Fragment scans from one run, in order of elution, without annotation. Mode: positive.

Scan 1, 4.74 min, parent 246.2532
strong [above 30% of base peak]	228.237, 106.090, 102.095
medium [5-30%]	202.218, 88.079, 70.073

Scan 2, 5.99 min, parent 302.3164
strong [above 30% of base peak]	285.304, 284.296, 240.271, 106.092, 102.093, 88.081

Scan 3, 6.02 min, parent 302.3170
strong [above 30% of base peak]	284.297, 258.283, 106.089, 88.081

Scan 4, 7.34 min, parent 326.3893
strong [above 30% of base peak]	310.315, 186.225

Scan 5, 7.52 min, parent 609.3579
strong [above 30% of base peak]	607.320

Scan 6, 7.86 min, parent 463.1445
strong [above 30% of base peak]	299.065, 225.047, 223.067
medium [5-30%]	355.074, 301.057, 300.065, 285.014, 283.032, 282.055, 281.051, 227.044, 226.047, 224.067, 207.035, 167.060, 149.050
weak [below 5%]	297.089, 266.993

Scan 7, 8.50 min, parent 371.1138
strong [above 30% of base peak]	299.064, 285.014
medium [5-30%]	355.074, 303.023, 301.065, 300.063, 287.008, 286.013, 283.035, 281.053, 269.983, 268.981, 267.004, 225.048, 167.060, 149.051, 91.062, 73.051

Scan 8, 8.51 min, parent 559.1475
strong [above 30% of base peak]	358.069, 357.071, 356.071, 301.062, 300.063, 299.063, 287.008, 286.015, 226.044, 225.062, 224.068, 223.067
medium [5-30%]	359.070, 355.070, 302.068, 285.016, 227.043, 91.059

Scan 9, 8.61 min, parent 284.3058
strong [above 30% of base peak]	102.096, 88.080
medium [5-30%]	228.898, 130.128

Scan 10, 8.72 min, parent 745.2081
strong [above 30% of base peak]	563.377, 505.338, 467.809, 467.305, 438.286, 409.268, 389.256, 244.169, 175.137, 166.133, 157.104, 117.095

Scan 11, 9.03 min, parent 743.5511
strong [above 30% of base peak]	679.459, 621.428, 583.383, 563.383, 496.333, 467.317, 447.298, 438.285, 409.270, 389.252, 233.178, 186.129, 175.138, 157.125, 117.093

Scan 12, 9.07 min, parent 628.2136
strong [above 30% of base peak]	355.072, 299.064, 285.012, 223.067
medium [5-30%]	429.089, 372.104, 371.103, 360.030, 359.031, 357.069, 356.072, 300.064, 286.012, 281.055, 267.000, 225.046, 224.068, 167.059

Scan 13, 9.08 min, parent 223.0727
strong [above 30% of base peak]	209.015, 207.035, 191.004, 132.963
medium [5-30%]	210.011, 155.978, 114.952

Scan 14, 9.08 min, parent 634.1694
strong [above 30% of base peak]	361.025, 359.070, 358.072, 357.072, 356.073, 355.073, 301.061, 299.064, 225.064, 224.064, 223.065
medium [5-30%]	371.104, 360.029, 302.059, 300.061, 285.011, 226.048, 117.094

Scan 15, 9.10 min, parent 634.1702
strong [above 30% of base peak]	358.072, 357.069, 356.075, 301.060, 225.066, 223.066, 73.052
medium [5-30%]	432.088, 359.073, 355.079, 302.058, 286.015, 285.010

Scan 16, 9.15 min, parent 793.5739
strong [above 30% of base peak]	791.580, 554.373, 175.135, 157.123, 117.093, 108.090
medium [5-30%]	621.412, 233.175, 215.170, 81.072

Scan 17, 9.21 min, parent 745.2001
strong [above 30% of base peak]	743.500, 525.350, 505.340, 467.813, 467.313, 447.299, 438.795, 438.289, 409.270, 389.252, 175.137, 117.092
medium [5-30%]	621.420, 612.429, 583.393, 380.250, 371.241, 215.149

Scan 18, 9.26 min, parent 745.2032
strong [above 30% of base peak]	743.503, 496.329, 438.291, 409.271, 380.247, 117.096
medium [5-30%]	679.458, 621.415, 563.380, 554.872, 554.378, 505.334, 467.819, 467.311, 447.305, 233.176, 175.139, 157.107

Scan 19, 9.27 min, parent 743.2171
strong [above 30% of base peak]	740.748, 740.496, 740.250, 740.011, 737.508, 563.372, 505.334, 496.836, 467.309, 447.292, 438.794, 409.266, 389.245, 380.251, 342.223, 233.183, 186.126, 117.097

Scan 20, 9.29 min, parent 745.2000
strong [above 30% of base peak]	743.503, 743.261, 467.310, 438.285, 409.264, 380.258, 117.094
medium [5-30%]	743.006, 738.513, 737.501, 621.413, 554.370, 505.335, 496.329, 468.305, 447.294, 313.198, 175.136

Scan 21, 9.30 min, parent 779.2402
strong [above 30% of base peak]	777.570, 777.036, 776.782, 693.987, 438.289, 233.178, 175.136, 137.111, 117.095, 115.079, 108.090, 99.084, 87.049
medium [5-30%]	525.350, 503.319, 477.312, 419.269, 313.204

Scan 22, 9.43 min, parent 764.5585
strong [above 30% of base peak]	467.314, 447.298, 233.177, 186.127, 175.137, 157.125, 117.095, 108.090, 99.085
medium [5-30%]	745.163, 737.491, 491.323, 313.201, 291.222, 176.143, 166.133, 157.108, 137.110

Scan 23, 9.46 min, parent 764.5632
strong [above 30% of base peak]	762.011, 761.511, 505.324, 429.288, 389.252, 371.242, 284.817, 224.173, 186.129, 175.137, 117.095, 115.081, 108.090, 87.050
medium [5-30%]	745.849, 737.507, 438.289, 331.211

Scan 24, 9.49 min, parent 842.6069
strong [above 30% of base peak]	563.383, 525.846, 525.356, 511.336, 506.332, 505.340, 496.337, 467.315, 460.301, 284.816, 233.180, 175.135, 157.124, 137.109, 117.095, 115.079, 108.091, 99.084

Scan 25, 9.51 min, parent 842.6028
strong [above 30% of base peak]	795.541, 737.500, 505.331, 496.331, 447.290, 389.265, 273.191, 247.836, 233.183, 228.819, 186.127, 175.136, 117.095, 115.078, 108.090, 101.100, 99.083, 87.051

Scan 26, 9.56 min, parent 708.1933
strong [above 30% of base peak]	706.486, 358.073, 357.072, 356.074
medium [5-30%]	706.238, 431.086, 361.031, 360.036, 355.070, 301.061, 299.069, 289.016, 286.017, 284.813, 225.056, 223.066, 184.077, 167.061

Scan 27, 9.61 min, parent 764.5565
strong [above 30% of base peak]	737.510, 679.457, 554.368, 447.291, 438.288, 409.773, 409.265, 380.248, 233.179, 186.127, 175.137, 117.095, 115.080, 108.091, 99.085, 87.049
medium [5-30%]	761.565, 467.307

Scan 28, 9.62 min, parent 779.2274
strong [above 30% of base peak]	777.526, 777.021, 776.851, 776.772, 737.505, 518.341, 505.342, 496.322, 489.319, 467.313, 438.294, 433.284, 431.282, 389.250, 175.136, 117.096, 115.081, 87.047

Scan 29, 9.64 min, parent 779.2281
strong [above 30% of base peak]	777.557, 777.024, 776.769, 776.506, 605.910, 547.368, 518.343, 489.319, 460.301, 438.293, 433.278, 431.282, 409.264, 389.251, 380.250, 175.135, 117.094, 115.080

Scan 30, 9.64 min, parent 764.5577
strong [above 30% of base peak]	737.498, 679.460, 563.376, 496.329, 467.312, 447.294, 438.289, 409.271, 389.255, 233.177, 186.127, 175.137, 137.110, 117.095, 115.080, 108.090, 99.084, 87.048

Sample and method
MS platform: impact
Sample: run type: blank; method: LC-MS C18 positive ESI, maXis Impact
Repository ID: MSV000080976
